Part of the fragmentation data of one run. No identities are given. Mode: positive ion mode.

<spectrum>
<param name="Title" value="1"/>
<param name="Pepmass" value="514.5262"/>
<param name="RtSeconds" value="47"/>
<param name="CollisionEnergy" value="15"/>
<m_z>514.525 422.463 240.266 423.467 241.264 312.884 192.061 342.696 424.469 475.564 364.148 79.055 316.296 388.413</m_z>
<i>100.0 29.8 13.2 9.2 2.5 2.4 2.2 1.9 1.8 1.7 1.6 1.5 1.5 1.4</i>
</spectrum>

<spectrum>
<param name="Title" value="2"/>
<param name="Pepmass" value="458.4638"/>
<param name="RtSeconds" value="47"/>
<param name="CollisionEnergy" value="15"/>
<m_z>458.464 366.402 212.232 367.405 213.238 212.239 91.053 341.011 209.163 304.978 371.411 162.051</m_z>
<i>100.0 55.9 22.9 17.7 6.8 6.0 4.8 2.7 2.5 2.0 1.8 1.7</i>
</spectrum>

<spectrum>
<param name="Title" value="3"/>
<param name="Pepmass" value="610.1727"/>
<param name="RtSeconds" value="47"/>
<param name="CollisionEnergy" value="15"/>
<m_z>355.062 281.046 266.993 529.883 610.168 221.080 417.030 356.066 147.063 268.990 530.884 282.043 222.084 282.053</m_z>
<i>100.0 40.9 34.4 31.4 24.8 20.7 12.6 11.7 11.6 10.7 10.2 10.2 9.3 9.1</i>
</spectrum>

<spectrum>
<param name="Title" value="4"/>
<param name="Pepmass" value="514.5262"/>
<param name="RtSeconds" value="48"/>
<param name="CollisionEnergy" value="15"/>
<m_z>514.524 422.465 423.466 240.267 226.247 241.269 240.260 424.471 392.400 482.786 268.297 179.119 269.101 163.056</m_z>
<i>100.0 44.3 17.5 8.3 4.4 4.4 4.3 3.9 2.7 2.7 2.3 1.6 1.5 1.5</i>
</spectrum>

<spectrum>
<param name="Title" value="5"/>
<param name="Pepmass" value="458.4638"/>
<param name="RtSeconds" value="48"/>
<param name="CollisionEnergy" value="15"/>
<m_z>458.464 366.402 212.232 367.403 142.032 363.221 164.945 198.218 233.139 333.148 384.149 177.086 442.125 360.733</m_z>
<i>100.0 42.4 19.6 9.8 2.9 2.3 1.9 1.9 1.9 1.9 1.9 1.8 1.8 1.7</i>
</spectrum>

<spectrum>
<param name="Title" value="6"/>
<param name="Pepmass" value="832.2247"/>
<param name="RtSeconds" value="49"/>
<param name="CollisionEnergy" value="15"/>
<m_z>355.064 281.046 221.080 356.063 832.225 266.995 357.062 341.013 283.042 147.064 282.045 429.081 73.047 357.054</m_z>
<i>100.0 53.5 39.9 38.7 30.6 25.9 21.2 16.7 14.9 13.7 10.4 8.9 7.4 7.0</i>
</spectrum>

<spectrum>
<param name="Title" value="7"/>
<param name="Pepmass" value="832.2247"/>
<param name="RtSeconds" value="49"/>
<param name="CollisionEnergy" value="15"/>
<m_z>355.063 281.046 221.082 832.228 356.062 341.011 266.994 207.031 357.062 282.046 147.064 326.961 400.973 222.086</m_z>
<i>100.0 59.0 43.7 42.9 29.9 28.0 26.3 16.6 13.8 13.8 11.5 9.7 6.7 6.4</i>
</spectrum>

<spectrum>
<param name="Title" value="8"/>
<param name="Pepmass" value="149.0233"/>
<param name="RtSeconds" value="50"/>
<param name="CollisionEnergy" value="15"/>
<m_z>137.081 117.866 52.074 55.998 51.001 91.027 74.092 71.093 77.086 130.870 58.035 131.970 78.069 90.103</m_z>
<i>100.0 81.2 77.3 71.7 69.8 64.2 58.5 58.4 58.1 56.6 54.7 49.0 44.7 43.4</i>
</spectrum>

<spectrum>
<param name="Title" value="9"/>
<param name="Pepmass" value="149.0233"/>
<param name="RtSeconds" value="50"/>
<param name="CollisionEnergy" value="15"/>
<m_z>107.086 105.922 102.949 146.867</m_z>
<i>100.0 82.0 50.4 48.7</i>
</spectrum>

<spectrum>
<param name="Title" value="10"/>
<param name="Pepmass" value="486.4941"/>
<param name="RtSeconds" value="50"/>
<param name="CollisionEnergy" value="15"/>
<m_z>486.494 394.434 395.435 396.433 213.242 426.717 144.841 314.910 141.075 305.207 241.267 293.829 212.232 262.766</m_z>
<i>100.0 49.5 15.3 6.0 5.7 5.4 5.0 4.9 4.3 4.3 4.1 3.8 3.4 3.4</i>
</spectrum>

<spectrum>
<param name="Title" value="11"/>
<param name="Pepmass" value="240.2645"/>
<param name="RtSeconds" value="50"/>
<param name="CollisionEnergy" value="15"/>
<m_z>240.264 98.973 164.944 83.083 223.214 210.897 105.069 145.063 139.075 180.873 164.073 181.164 140.932 103.053</m_z>
<i>100.0 24.5 24.1 16.2 15.4 14.9 14.5 12.5 11.6 11.6 10.4 10.4 9.1 8.7</i>
</spectrum>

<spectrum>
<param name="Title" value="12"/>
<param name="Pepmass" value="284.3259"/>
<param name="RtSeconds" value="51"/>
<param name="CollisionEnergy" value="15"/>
<m_z>284.328 257.846 250.961 116.060 213.084 184.955 122.103 162.115 163.096 177.086 84.046 252.955 203.969 267.133</m_z>
<i>100.0 20.8 15.4 9.4 9.4 8.9 8.3 8.3 8.3 8.3 8.0 7.9 7.4 7.4</i>
</spectrum>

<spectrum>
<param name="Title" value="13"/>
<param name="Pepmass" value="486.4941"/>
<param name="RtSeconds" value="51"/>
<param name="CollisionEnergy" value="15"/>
<m_z>486.494 394.436 240.262 395.435 182.185 395.441 91.053 173.095 212.229 212.239 394.422 480.798 175.142 324.969</m_z>
<i>100.0 26.8 20.3 13.0 6.2 5.9 5.9 5.2 5.0 4.3 3.8 3.8 3.3 3.1</i>
</spectrum>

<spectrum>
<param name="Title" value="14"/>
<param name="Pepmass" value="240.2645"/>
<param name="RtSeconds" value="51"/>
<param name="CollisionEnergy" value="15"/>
<m_z>240.265 197.092 226.083 215.013 213.059 166.073 222.157 135.080 206.076 200.102 98.972 75.063 107.085 139.122</m_z>
<i>100.0 9.1 8.9 7.2 5.9 5.7 4.9 4.7 4.7 4.5 4.0 4.0 3.2 3.2</i>
</spectrum>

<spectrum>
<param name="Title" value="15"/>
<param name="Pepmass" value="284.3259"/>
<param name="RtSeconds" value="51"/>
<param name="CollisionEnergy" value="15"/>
<m_z>284.326 166.086 185.167 250.962 187.118 194.110 184.955 199.074 112.896 167.084 266.997 187.099 204.983 108.042</m_z>
<i>100.0 9.7 8.1 7.9 6.3 5.1 5.0 4.7 4.6 3.8 3.8 3.5 3.5 3.4</i>
</spectrum>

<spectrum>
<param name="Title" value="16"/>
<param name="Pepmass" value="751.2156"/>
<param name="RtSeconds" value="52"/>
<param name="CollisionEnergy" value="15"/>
<m_z>594.227 194.933 689.475 558.223 599.259 647.864 685.190 85.915 296.251 522.932 709.056 293.947 534.452 617.364</m_z>
<i>100.0 82.0 76.4 73.0 73.0 71.9 71.9 67.4 67.4 67.4 67.4 65.2 65.2 65.2</i>
</spectrum>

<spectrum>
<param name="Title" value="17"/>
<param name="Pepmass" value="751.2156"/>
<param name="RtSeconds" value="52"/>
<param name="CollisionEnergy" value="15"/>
<m_z>751.217 644.185 476.703 743.468 464.876 686.266 628.387 499.234 507.910 578.254 619.827 597.863 621.717 699.751</m_z>
<i>100.0 78.5 76.9 62.0 57.9 43.8 43.0 42.1 42.1 41.3 41.3 36.4 35.5 35.5</i>
</spectrum>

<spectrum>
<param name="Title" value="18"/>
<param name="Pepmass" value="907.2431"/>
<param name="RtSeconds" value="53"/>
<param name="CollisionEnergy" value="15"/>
<m_z>355.064 429.085 341.013 281.046 221.081 907.240 356.060 222.082 207.026 266.997 431.080 430.079 147.062 357.063</m_z>
<i>100.0 81.5 80.3 73.6 70.7 58.2 40.3 36.4 32.7 28.5 28.0 25.8 22.5 20.1</i>
</spectrum>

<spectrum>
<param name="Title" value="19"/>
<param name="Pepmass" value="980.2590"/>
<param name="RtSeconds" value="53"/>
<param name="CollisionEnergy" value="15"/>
<m_z>281.048 980.264 341.012 429.083 355.064 221.080 282.044 207.029 356.064 430.081 503.104 342.015 504.110 266.993</m_z>
<i>100.0 63.2 57.9 53.7 38.4 36.1 34.2 30.2 23.5 20.7 17.5 14.4 10.5 10.1</i>
</spectrum>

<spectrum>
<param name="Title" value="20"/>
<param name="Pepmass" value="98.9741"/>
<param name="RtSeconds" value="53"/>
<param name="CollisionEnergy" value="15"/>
<m_z>63.698 75.307 77.964 78.339 92.127</m_z>
<i>100.0 64.8 56.0 56.0 41.2</i>
</spectrum>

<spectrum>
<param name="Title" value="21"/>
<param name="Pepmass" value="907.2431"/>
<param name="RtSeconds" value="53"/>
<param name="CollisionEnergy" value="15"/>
<m_z>355.065 341.011 281.046 356.066 907.239 221.082 429.082 430.084 357.063 431.076 343.010 207.025 207.030 429.074</m_z>
<i>100.0 71.4 70.2 60.7 59.9 51.8 48.7 30.6 29.4 28.4 20.2 19.8 16.9 15.3</i>
</spectrum>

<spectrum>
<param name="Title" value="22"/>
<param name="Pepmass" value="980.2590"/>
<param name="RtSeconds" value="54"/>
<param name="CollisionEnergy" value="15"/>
<m_z>281.046 355.062 341.013 429.078 221.078 980.270 207.030 430.081 980.246 355.069 503.094 266.996 221.086 282.058</m_z>
<i>100.0 63.8 62.4 50.5 36.4 31.4 30.7 28.4 27.3 24.0 20.0 17.8 15.0 13.0</i>
</spectrum>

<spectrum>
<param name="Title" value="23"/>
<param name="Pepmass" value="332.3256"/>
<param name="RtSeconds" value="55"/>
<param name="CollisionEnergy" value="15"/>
<m_z>332.326 240.264 91.053 241.268 92.057</m_z>
<i>100.0 45.2 19.2 6.5 1.6</i>
</spectrum>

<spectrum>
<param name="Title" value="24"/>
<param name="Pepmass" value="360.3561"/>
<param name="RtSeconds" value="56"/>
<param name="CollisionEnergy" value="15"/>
<m_z>360.356 268.295 91.053 269.300</m_z>
<i>100.0 45.1 13.6 7.4</i>
</spectrum>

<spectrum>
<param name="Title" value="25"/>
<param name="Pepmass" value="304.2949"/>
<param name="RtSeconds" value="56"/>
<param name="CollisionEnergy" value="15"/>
<m_z>304.295 212.233 91.053 213.238 213.232 198.892 65.036 157.097 245.061 217.085 116.928 214.244 141.066 72.080</m_z>
<i>100.0 39.8 35.4 5.9 3.7 2.9 2.2 2.0 1.6 1.5 1.4 1.3 1.3 1.3</i>
</spectrum>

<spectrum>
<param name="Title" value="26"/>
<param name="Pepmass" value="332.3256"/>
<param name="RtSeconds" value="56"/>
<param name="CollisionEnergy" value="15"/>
<m_z>332.325 240.264 91.053 241.268</m_z>
<i>100.0 50.4 19.0 9.5</i>
</spectrum>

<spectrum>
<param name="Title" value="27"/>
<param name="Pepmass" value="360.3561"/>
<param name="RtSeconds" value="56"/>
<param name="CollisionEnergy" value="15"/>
<m_z>360.356 268.295 91.053 269.297 269.290</m_z>
<i>100.0 36.1 10.1 4.7 1.1</i>
</spectrum>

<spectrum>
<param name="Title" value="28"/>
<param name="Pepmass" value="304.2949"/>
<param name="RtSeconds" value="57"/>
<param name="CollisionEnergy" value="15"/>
<m_z>304.295 212.234 91.053 213.240 213.235 85.074 92.055 103.050 265.071 228.129</m_z>
<i>100.0 45.9 28.0 9.6 3.6 1.8 1.6 1.5 1.4 1.4</i>
</spectrum>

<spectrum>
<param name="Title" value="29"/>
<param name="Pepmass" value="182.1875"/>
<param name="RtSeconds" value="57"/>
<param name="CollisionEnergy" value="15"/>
<m_z>182.186 100.112 182.191 130.059 149.024 97.064 101.948 83.083</m_z>
<i>100.0 34.3 28.2 13.9 13.9 12.9 11.5 7.1</i>
</spectrum>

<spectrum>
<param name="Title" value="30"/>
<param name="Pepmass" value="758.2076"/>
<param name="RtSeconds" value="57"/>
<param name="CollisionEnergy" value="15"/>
<m_z>281.046 341.012 758.209 221.081 415.032 503.101 355.063 207.029 73.046 326.959 147.062 430.083 429.082 416.029</m_z>
<i>100.0 53.2 36.0 26.8 21.8 19.2 16.7 16.2 16.1 15.8 14.7 13.5 12.9 12.6</i>
</spectrum>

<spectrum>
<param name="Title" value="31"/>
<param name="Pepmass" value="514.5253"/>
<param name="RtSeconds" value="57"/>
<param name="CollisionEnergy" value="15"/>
<m_z>514.526 422.463 240.263 423.469 91.053 241.265 445.517 305.688 268.335 308.036 455.724 424.467 133.826 343.650</m_z>
<i>100.0 34.2 13.9 12.4 5.6 2.4 2.1 1.8 1.8 1.7 1.7 1.7 1.6 1.6</i>
</spectrum>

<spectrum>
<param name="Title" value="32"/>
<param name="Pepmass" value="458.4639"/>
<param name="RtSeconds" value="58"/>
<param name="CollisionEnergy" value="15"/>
<m_z>458.465 366.404 212.234 367.406 198.215 213.236 357.053 344.204 300.980 369.418 442.932 258.877 262.848 215.812</m_z>
<i>100.0 51.5 20.6 16.4 3.2 3.0 2.7 2.6 2.3 2.2 2.2 2.1 1.9 1.8</i>
</spectrum>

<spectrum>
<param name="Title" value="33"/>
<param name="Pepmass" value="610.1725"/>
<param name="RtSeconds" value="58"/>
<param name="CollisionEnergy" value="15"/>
<m_z>355.062 266.995 281.047 221.080 356.064 610.172 267.992 529.877 357.061 400.977 268.990 147.062 313.914 401.980</m_z>
<i>100.0 80.3 64.2 43.7 42.6 36.1 26.4 24.7 23.8 21.9 20.6 17.3 12.5 12.4</i>
</spectrum>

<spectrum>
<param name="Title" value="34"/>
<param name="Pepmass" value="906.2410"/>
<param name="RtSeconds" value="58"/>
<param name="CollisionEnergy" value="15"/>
<m_z>429.081 341.014 355.063 221.080 906.241 207.029 281.042 430.078 356.062 415.029 343.011 222.081 147.064 281.050</m_z>
<i>100.0 88.1 74.7 69.3 53.7 49.0 39.7 36.9 33.4 27.6 26.2 17.1 16.8 16.7</i>
</spectrum>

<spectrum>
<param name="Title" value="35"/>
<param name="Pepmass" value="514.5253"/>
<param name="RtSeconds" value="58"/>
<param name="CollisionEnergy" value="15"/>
<m_z>514.526 422.464 240.263 423.467 241.268 226.257 390.960 101.070 424.470 458.273 226.247 460.565</m_z>
<i>100.0 53.9 18.4 15.4 4.3 4.0 2.0 1.9 1.9 1.8 1.8 1.7</i>
</spectrum>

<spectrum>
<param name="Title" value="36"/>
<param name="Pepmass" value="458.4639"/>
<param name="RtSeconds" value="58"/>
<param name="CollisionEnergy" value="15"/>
<m_z>458.464 366.403 212.234 367.401 91.051 299.891 296.102 382.095 268.090 112.895 358.866 213.234 440.287 98.918</m_z>
<i>100.0 61.2 23.1 8.4 5.0 5.0 3.2 3.1 2.6 2.5 2.5 2.1 2.1 2.0</i>
</spectrum>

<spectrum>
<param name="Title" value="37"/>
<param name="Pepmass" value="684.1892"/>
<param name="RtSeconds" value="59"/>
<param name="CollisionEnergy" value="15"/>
<m_z>341.010 355.065 221.082 684.193 147.063 429.075 342.011 207.029 429.083 343.007 400.975 431.082 281.046 430.081</m_z>
<i>100.0 36.9 26.2 25.3 24.5 24.2 23.2 21.9 21.6 21.2 18.8 17.0 15.2 14.9</i>
</spectrum>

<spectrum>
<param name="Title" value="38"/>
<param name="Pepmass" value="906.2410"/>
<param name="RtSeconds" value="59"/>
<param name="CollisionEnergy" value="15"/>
<m_z>429.080 341.012 281.047 221.080 355.060 431.077 356.065 906.237 430.082 355.069 266.997 343.007 207.027 342.010</m_z>
<i>100.0 86.5 84.7 80.9 65.2 57.7 52.5 49.9 40.3 38.9 31.7 22.3 21.2 19.6</i>
</spectrum>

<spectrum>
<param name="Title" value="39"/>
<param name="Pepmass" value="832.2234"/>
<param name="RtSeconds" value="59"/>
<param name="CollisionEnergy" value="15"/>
<m_z>355.063 281.046 221.080 266.994 356.064 832.226 341.011 357.061 282.050 415.026 207.030 400.977 429.075 832.214</m_z>
<i>100.0 76.1 51.6 38.8 34.8 30.7 29.6 21.1 15.2 13.9 13.5 12.2 11.6 11.1</i>
</spectrum>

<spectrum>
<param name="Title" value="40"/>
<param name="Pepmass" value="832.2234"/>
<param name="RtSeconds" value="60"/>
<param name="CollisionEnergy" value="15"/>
<m_z>355.063 281.047 221.081 832.233 341.013 356.064 357.063 147.063 282.047 415.027 266.998 266.991 222.083 429.082</m_z>
<i>100.0 73.6 51.0 32.0 26.6 22.7 22.0 20.8 16.9 14.8 14.5 13.7 13.0 10.7</i>
</spectrum>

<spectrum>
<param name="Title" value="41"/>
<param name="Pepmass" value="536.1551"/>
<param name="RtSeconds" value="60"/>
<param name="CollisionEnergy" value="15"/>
<m_z>281.046 147.064 326.961 282.044 283.042 439.709 268.256 415.023 149.044 81.993 380.969 415.031 294.189 265.014</m_z>
<i>100.0 37.3 36.8 23.6 20.5 9.5 9.2 9.2 9.1 8.8 8.4 8.4 8.0 7.6</i>
</spectrum>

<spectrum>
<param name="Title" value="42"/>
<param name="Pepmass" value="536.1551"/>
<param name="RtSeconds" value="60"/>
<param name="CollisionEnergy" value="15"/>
<m_z>281.046 326.958 282.043 147.062 265.016 415.030 283.048 282.051 416.024 341.011 324.727 148.066 283.039 328.952</m_z>
<i>100.0 28.1 24.3 17.3 16.8 15.8 15.4 14.6 11.8 10.7 10.0 9.5 9.5 9.2</i>
</spectrum>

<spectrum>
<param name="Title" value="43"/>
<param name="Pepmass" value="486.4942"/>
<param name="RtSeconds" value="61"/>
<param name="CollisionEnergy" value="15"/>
<m_z>486.493 394.436 212.233 240.262 240.269 394.422 406.283 457.953 243.106 198.218 351.794 348.196 148.878 361.788</m_z>
<i>100.0 39.8 15.2 10.6 8.4 6.5 5.5 5.0 4.4 4.0 3.6 3.5 3.4 3.2</i>
</spectrum>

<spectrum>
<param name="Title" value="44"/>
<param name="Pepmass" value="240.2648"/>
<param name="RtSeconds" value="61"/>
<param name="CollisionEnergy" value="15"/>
<m_z>240.263 202.005 102.952 92.050 121.064 155.080 226.063 179.106 137.095 126.911 187.124 212.112 98.975 139.119</m_z>
<i>100.0 16.1 13.4 12.4 12.4 11.3 11.3 11.0 10.0 7.9 7.6 7.6 6.9 6.9</i>
</spectrum>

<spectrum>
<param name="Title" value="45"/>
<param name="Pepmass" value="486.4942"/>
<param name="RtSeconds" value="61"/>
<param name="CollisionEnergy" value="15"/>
<m_z>486.494 394.433 240.265 212.233 395.436 394.408 431.349 199.142 226.250 396.445 413.093 394.453 326.251 339.322</m_z>
<i>100.0 33.1 19.1 18.5 13.0 3.8 2.4 2.2 2.2 2.2 2.2 2.0 2.0 2.0</i>
</spectrum>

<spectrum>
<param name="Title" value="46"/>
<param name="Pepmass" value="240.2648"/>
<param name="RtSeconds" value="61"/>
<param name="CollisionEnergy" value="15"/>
<m_z>240.266 181.088 225.125 100.114 137.088 138.088 151.083 198.086 161.973 168.067 165.066 222.183 55.053 193.978</m_z>
<i>100.0 17.9 15.7 14.1 13.5 13.2 8.2 7.6 7.2 7.2 6.9 6.9 6.3 6.0</i>
</spectrum>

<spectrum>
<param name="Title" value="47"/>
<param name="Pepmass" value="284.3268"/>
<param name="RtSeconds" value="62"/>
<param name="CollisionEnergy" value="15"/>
<m_z>284.327 147.116 186.969 178.071 268.294 70.932 208.804 132.053 139.120 178.963 189.984 195.030 172.854 193.098</m_z>
<i>100.0 13.5 9.1 8.7 8.6 8.4 8.4 8.2 7.6 7.6 7.6 7.6 7.4 7.1</i>
</spectrum>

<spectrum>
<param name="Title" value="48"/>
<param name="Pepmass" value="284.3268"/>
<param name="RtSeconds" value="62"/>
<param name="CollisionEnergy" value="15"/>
<m_z>284.326 225.107 156.069 202.035 266.992 51.031 110.060 239.229 184.952 240.153 176.101 196.971 227.087 213.031</m_z>
<i>100.0 6.5 4.8 4.1 3.2 2.9 2.9 2.9 2.8 2.7 2.6 2.6 2.6 2.5</i>
</spectrum>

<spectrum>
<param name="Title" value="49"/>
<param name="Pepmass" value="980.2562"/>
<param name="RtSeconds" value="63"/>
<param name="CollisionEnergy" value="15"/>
<m_z>341.011 281.047 355.062 980.258 429.081 221.080 282.045 503.099 207.028 356.070 504.099 717.313 431.075 430.086</m_z>
<i>100.0 99.1 94.3 89.9 86.9 74.4 43.4 39.4 26.5 25.1 21.7 19.1 18.1 17.4</i>
</spectrum>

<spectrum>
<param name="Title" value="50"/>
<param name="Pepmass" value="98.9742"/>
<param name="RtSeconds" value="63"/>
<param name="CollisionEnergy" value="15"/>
<m_z>55.940 60.348 54.105 71.093 84.322 83.840 56.585</m_z>
<i>100.0 73.6 55.6 48.6 30.6 27.1 25.0</i>
</spectrum>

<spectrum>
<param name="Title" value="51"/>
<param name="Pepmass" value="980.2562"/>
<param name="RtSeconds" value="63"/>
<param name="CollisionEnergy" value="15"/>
<m_z>281.047 341.011 980.260 355.061 221.079 429.081 430.079 282.047 503.099 147.063 266.995 415.029 207.026 429.074</m_z>
<i>100.0 60.0 53.6 47.8 42.7 35.4 29.5 24.2 21.5 20.0 17.4 16.8 16.7 14.1</i>
</spectrum>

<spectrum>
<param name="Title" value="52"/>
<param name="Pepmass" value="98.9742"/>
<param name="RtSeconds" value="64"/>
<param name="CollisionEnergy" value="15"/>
<m_z>54.405</m_z>
<i>100.0</i>
</spectrum>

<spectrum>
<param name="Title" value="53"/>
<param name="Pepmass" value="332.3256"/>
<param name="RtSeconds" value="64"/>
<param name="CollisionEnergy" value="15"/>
<m_z>332.325 240.264 91.053 241.268 92.057</m_z>
<i>100.0 39.6 14.9 8.8 1.3</i>
</spectrum>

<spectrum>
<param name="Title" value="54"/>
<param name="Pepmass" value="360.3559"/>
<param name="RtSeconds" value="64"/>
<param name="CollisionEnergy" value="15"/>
<m_z>360.357 268.295 91.053 269.299</m_z>
<i>100.0 45.2 17.8 5.0</i>
</spectrum>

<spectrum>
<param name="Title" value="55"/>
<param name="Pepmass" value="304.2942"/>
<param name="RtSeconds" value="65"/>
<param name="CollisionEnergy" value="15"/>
<m_z>304.293 212.236 91.053 212.231 213.239 280.139 214.244 189.089 92.057 67.919 265.017 121.088 221.056 160.809</m_z>
<i>100.0 39.0 36.0 22.6 7.8 2.6 2.1 2.0 1.9 1.6 1.5 1.5 1.5 1.4</i>
</spectrum>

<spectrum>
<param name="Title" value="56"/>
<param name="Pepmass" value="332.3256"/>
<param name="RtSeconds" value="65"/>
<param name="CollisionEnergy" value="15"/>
<m_z>332.326 240.264 91.053 241.268</m_z>
<i>100.0 43.8 16.4 7.2</i>
</spectrum>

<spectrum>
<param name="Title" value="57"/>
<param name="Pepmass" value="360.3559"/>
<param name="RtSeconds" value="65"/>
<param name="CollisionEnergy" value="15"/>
<m_z>360.356 268.295 91.054 269.298 280.951</m_z>
<i>100.0 36.6 12.6 6.0 1.7</i>
</spectrum>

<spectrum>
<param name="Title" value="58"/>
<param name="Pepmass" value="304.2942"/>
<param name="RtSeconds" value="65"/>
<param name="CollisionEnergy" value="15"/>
<m_z>304.295 212.234 91.054 62.999 213.237 92.057 58.064 138.092 263.128</m_z>
<i>100.0 67.0 22.6 20.1 14.9 4.5 4.2 3.2 2.4</i>
</spectrum>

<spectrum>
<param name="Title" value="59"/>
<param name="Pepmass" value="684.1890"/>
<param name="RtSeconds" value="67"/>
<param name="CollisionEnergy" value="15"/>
<m_z>341.011 355.063 429.081 207.028 342.012 684.191 356.065 281.046 431.080 266.996 221.081 222.083 73.046 343.007</m_z>
<i>100.0 53.1 38.8 38.6 37.9 29.7 26.4 22.9 21.4 21.3 20.1 16.8 16.7 15.8</i>
</spectrum>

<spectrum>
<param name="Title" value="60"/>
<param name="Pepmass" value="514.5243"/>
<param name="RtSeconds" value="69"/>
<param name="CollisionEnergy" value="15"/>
<m_z>514.525 422.463 423.467 240.266 240.259 241.269 347.143 423.075 424.455 423.490 331.131 300.968 424.468 282.123</m_z>
<i>100.0 51.6 18.4 12.8 5.3 5.0 3.3 2.5 2.4 2.2 2.1 1.9 1.9 1.8</i>
</spectrum>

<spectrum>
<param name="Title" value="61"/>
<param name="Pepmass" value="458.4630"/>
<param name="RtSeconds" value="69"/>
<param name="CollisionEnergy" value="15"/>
<m_z>458.462 366.403 367.405 212.234 91.052 117.067 112.894 326.108 213.237 368.411 73.047 367.197 283.316</m_z>
<i>100.0 65.6 21.7 19.7 5.7 4.7 4.3 3.8 3.5 2.9 2.4 2.4 2.2</i>
</spectrum>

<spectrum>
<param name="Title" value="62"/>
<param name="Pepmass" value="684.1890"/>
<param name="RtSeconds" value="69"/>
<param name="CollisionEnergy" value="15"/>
<m_z>341.013 429.082 684.190 355.063 207.030 221.080 342.013 147.063 356.065 281.043 400.981 430.080 343.008 73.046</m_z>
<i>100.0 81.4 46.9 43.9 34.4 32.5 31.7 23.3 18.5 17.4 14.9 14.3 14.3 12.7</i>
</spectrum>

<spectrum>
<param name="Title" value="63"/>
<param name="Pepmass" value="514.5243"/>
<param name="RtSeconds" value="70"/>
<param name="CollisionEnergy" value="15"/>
<m_z>514.527 422.465 240.265 423.469 509.528 424.471 490.232 310.120 226.254 412.183</m_z>
<i>100.0 39.6 18.9 11.4 1.9 1.6 1.3 1.3 1.2 1.2</i>
</spectrum>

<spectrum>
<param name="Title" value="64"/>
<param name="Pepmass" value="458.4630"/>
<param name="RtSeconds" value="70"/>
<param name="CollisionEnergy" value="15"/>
<m_z>458.464 366.403 212.235 366.409 367.405 198.218 213.237 333.198 91.053 251.136 407.245 131.085 195.070 346.124</m_z>
<i>100.0 45.1 42.9 21.0 10.9 9.3 6.8 4.7 3.8 2.5 2.3 2.3 2.0 1.9</i>
</spectrum>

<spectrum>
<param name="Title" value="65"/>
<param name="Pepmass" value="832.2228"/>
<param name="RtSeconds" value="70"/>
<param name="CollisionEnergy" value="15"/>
<m_z>355.064 281.047 832.218 356.063 266.995 357.062 221.083 282.045 415.031 326.962 342.016 147.065 430.082 341.010</m_z>
<i>100.0 82.8 37.1 36.5 29.4 25.0 20.4 19.1 18.3 18.0 13.1 11.3 10.3 9.5</i>
</spectrum>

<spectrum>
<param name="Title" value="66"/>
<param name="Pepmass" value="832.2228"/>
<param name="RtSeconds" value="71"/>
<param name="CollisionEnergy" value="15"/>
<m_z>355.064 281.046 221.081 832.224 356.064 266.995 341.013 342.013 357.059 267.995 503.099 207.027 73.045 222.081</m_z>
<i>100.0 87.4 54.9 54.1 34.9 29.1 21.6 13.8 13.6 11.3 10.7 10.6 9.4 9.2</i>
</spectrum>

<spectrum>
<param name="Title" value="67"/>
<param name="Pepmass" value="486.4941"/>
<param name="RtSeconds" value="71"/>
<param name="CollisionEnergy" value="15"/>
<m_z>486.492 394.432 395.437 212.233 240.267 333.222 241.269 384.947 226.247 213.237 291.226 232.112 442.072 479.499</m_z>
<i>100.0 45.3 14.3 10.0 6.1 5.2 4.8 4.6 4.3 4.2 4.2 4.0 3.9 3.8</i>
</spectrum>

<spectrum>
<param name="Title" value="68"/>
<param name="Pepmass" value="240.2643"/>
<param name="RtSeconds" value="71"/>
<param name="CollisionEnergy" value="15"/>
<m_z>240.264 195.110 225.020 125.976 87.941 193.975 206.808 100.956 138.103 111.044 227.099 193.783 198.811 197.036</m_z>
<i>100.0 10.0 8.1 4.3 4.1 3.2 3.1 3.0 2.9 2.8 2.7 2.5 2.5 2.2</i>
</spectrum>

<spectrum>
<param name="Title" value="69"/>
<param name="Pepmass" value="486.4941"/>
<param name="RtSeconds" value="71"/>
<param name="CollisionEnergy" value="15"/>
<m_z>486.494 394.432 240.266 212.233 398.887 212.243 395.433 395.442 226.254 260.125 362.051 331.867 428.285 396.446</m_z>
<i>100.0 56.1 23.6 16.3 6.4 6.2 5.3 5.2 4.1 3.7 3.5 3.3 3.3 2.8</i>
</spectrum>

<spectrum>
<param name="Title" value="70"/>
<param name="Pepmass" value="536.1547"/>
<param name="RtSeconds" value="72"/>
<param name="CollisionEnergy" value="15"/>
<m_z>281.046 282.045 147.063 326.960 283.043 297.127 459.189 210.894 248.984 531.074 148.063 239.068 265.014 293.838</m_z>
<i>100.0 33.4 32.0 27.6 19.4 9.7 9.0 8.7 8.7 8.0 7.8 7.6 7.3 7.0</i>
</spectrum>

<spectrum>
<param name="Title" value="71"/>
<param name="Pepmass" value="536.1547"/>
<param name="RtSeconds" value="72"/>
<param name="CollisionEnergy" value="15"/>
<m_z>281.048 326.960 265.018 147.064 282.043 149.041 503.106 328.961 148.066 531.559 284.045 221.082 329.964 283.043</m_z>
<i>100.0 24.8 24.3 22.7 11.9 11.5 10.7 9.9 9.4 8.9 8.1 8.1 7.6 7.3</i>
</spectrum>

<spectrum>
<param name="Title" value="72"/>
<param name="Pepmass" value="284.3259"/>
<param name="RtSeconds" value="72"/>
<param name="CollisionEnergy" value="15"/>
<m_z>284.325 226.119 160.061 178.077 141.034 281.820 193.014 70.941 97.076 229.001 197.031 250.116 276.198 225.912</m_z>
<i>100.0 15.8 15.1 10.5 7.9 6.8 6.6 6.5 6.4 6.4 5.7 5.7 5.5 5.1</i>
</spectrum>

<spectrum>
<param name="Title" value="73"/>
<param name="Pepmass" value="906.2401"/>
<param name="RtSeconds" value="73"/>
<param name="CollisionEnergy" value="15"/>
<m_z>429.081 221.080 341.011 356.065 906.235 355.064 281.047 207.028 342.012 430.078 208.033 417.998 431.081 283.044</m_z>
<i>100.0 94.7 71.7 65.3 59.9 51.7 49.9 48.9 31.5 24.0 21.4 20.9 20.1 19.7</i>
</spectrum>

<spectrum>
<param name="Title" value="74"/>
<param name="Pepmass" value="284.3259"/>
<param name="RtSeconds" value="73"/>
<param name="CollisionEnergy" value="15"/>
<m_z>284.327 218.080 191.078 106.064 240.154 264.225 164.947 181.165 118.058 241.234 166.084 186.973 120.071 187.965</m_z>
<i>100.0 13.6 9.7 8.4 6.3 6.0 5.6 5.5 5.1 5.1 4.3 4.0 4.0 3.9</i>
</spectrum>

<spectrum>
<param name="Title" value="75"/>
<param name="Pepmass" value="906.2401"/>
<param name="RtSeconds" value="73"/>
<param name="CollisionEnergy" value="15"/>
<m_z>355.065 341.013 281.046 906.246 429.079 221.083 356.064 266.994 222.080 430.083 430.073 342.012 431.074 147.063</m_z>
<i>100.0 90.5 81.7 66.2 62.5 53.5 35.7 33.2 32.9 32.5 25.8 24.6 22.2 21.8</i>
</spectrum>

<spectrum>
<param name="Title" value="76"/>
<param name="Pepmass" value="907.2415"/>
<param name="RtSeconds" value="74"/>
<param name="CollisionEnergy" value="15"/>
<m_z>355.064 430.080 341.012 281.046 907.240 429.085 429.078 207.030 221.083 343.010 266.995 147.065 221.077 356.063</m_z>
<i>100.0 53.4 53.2 49.6 49.5 38.3 35.2 31.5 26.4 22.6 21.0 18.5 16.8 12.4</i>
</spectrum>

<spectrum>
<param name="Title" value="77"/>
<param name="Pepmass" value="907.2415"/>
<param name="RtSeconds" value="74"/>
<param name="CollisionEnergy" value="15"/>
<m_z>907.243 429.081 341.011 355.065 281.046 221.080 430.079 355.058 342.012 431.078 356.066 266.993 147.064 283.044</m_z>
<i>100.0 82.8 59.0 58.0 53.0 39.0 32.6 31.9 30.9 27.0 26.8 24.7 23.0 19.4</i>
</spectrum>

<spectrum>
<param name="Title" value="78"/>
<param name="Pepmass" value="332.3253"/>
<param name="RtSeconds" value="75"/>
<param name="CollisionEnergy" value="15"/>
<m_z>332.326 240.265 91.053 241.268 92.057</m_z>
<i>100.0 42.0 14.2 7.3 1.3</i>
</spectrum>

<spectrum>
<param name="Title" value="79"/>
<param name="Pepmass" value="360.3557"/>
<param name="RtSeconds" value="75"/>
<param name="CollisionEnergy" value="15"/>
<m_z>360.357 268.295 91.053 269.299 85.099</m_z>
<i>100.0 34.9 13.4 3.8 1.3</i>
</spectrum>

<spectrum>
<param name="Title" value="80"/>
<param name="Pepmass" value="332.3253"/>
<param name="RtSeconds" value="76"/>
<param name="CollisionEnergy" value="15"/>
<m_z>332.326 240.265 91.053 241.268</m_z>
<i>100.0 43.6 17.8 7.4</i>
</spectrum>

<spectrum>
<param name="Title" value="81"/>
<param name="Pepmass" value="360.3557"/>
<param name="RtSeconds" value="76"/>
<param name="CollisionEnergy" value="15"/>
<m_z>360.357 268.295 91.053 269.300 269.294 92.056 240.269</m_z>
<i>100.0 40.8 12.9 6.1 2.8 2.3 1.5</i>
</spectrum>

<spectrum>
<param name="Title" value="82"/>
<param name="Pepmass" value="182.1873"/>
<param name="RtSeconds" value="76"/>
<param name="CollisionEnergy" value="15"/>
<m_z>83.085 182.189 111.091 128.875 58.987 83.071 139.072 95.060</m_z>
<i>100.0 93.3 61.8 31.5 30.3 29.2 22.5 16.9</i>
</spectrum>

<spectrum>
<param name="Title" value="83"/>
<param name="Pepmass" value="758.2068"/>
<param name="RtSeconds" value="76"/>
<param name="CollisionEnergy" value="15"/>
<m_z>281.046 341.011 221.080 758.208 282.045 503.098 355.064 415.028 266.995 342.012 207.031 504.097 429.078 326.959</m_z>
<i>100.0 48.8 35.3 33.4 32.4 22.4 21.8 17.0 16.7 14.7 11.2 11.0 10.0 9.7</i>
</spectrum>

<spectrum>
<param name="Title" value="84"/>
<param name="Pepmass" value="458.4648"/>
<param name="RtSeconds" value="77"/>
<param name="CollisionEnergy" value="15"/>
<m_z>458.464 366.402 212.232 367.406 257.216 213.237 101.857 91.054 328.963 381.143 103.959 306.358 58.063 416.743</m_z>
<i>100.0 39.7 24.5 14.6 5.0 4.8 3.4 2.5 2.3 2.3 2.2 2.2 2.1 2.1</i>
</spectrum>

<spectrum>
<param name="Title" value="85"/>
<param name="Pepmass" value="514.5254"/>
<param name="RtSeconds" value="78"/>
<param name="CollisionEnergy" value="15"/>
<m_z>514.526 422.468 240.265 423.471 353.886 268.296 330.725 424.469 226.250 439.350 332.137 283.073 213.231 381.092</m_z>
<i>100.0 45.8 11.9 11.1 3.5 2.8 2.4 2.4 2.4 2.3 2.1 2.0 2.0 1.9</i>
</spectrum>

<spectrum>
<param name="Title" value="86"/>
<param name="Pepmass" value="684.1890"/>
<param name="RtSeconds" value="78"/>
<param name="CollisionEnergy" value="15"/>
<m_z>341.013 429.082 342.012 207.030 221.079 684.189 355.064 281.046 430.082 266.992 431.080 147.064 73.047 356.065</m_z>
<i>100.0 53.4 44.1 36.9 35.7 34.8 30.9 23.2 22.5 20.6 19.3 16.5 16.2 14.0</i>
</spectrum>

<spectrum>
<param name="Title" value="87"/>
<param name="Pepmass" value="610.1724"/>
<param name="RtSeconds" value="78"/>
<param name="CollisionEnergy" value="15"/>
<m_z>355.064 266.996 221.081 281.046 356.064 529.883 357.065 282.047 400.973 268.000 73.046 610.168 313.909 530.882</m_z>
<i>100.0 79.3 57.1 53.5 37.0 31.9 28.8 23.0 19.9 15.8 15.7 13.4 12.5 11.8</i>
</spectrum>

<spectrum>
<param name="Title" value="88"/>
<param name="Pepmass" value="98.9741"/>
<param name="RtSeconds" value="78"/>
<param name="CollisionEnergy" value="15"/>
<m_z>83.798 88.569 58.331</m_z>
<i>100.0 91.7 62.5</i>
</spectrum>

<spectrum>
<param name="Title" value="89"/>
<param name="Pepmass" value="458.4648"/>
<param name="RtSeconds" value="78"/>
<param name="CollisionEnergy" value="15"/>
<m_z>458.464 366.401 212.234 151.117 367.409 368.412 427.993 275.332 213.237 198.223 198.215 233.940 213.134 251.052</m_z>
<i>100.0 39.3 29.2 9.3 8.1 5.3 3.9 3.5 3.1 3.0 2.9 2.5 2.4 2.4</i>
</spectrum>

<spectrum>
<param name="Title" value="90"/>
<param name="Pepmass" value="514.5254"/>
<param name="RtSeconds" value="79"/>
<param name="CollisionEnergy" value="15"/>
<m_z>514.525 422.464 423.469 240.264 422.472 480.134 91.052 241.267 320.139 446.229 242.270 358.339 424.477 347.143</m_z>
<i>100.0 45.0 22.4 21.8 17.1 7.7 6.4 5.4 3.8 3.8 3.4 3.3 3.3 2.9</i>
</spectrum>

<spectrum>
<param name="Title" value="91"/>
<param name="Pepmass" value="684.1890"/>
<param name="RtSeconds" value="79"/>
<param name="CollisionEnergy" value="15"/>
<m_z>341.012 429.081 355.064 684.191 342.013 207.026 221.079 281.047 430.081 147.062 266.993 73.046 400.976 343.007</m_z>
<i>100.0 51.1 37.1 30.2 30.1 29.4 27.1 23.3 23.1 20.8 13.0 11.5 11.2 11.1</i>
</spectrum>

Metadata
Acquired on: Waters SYNAPT G2-S
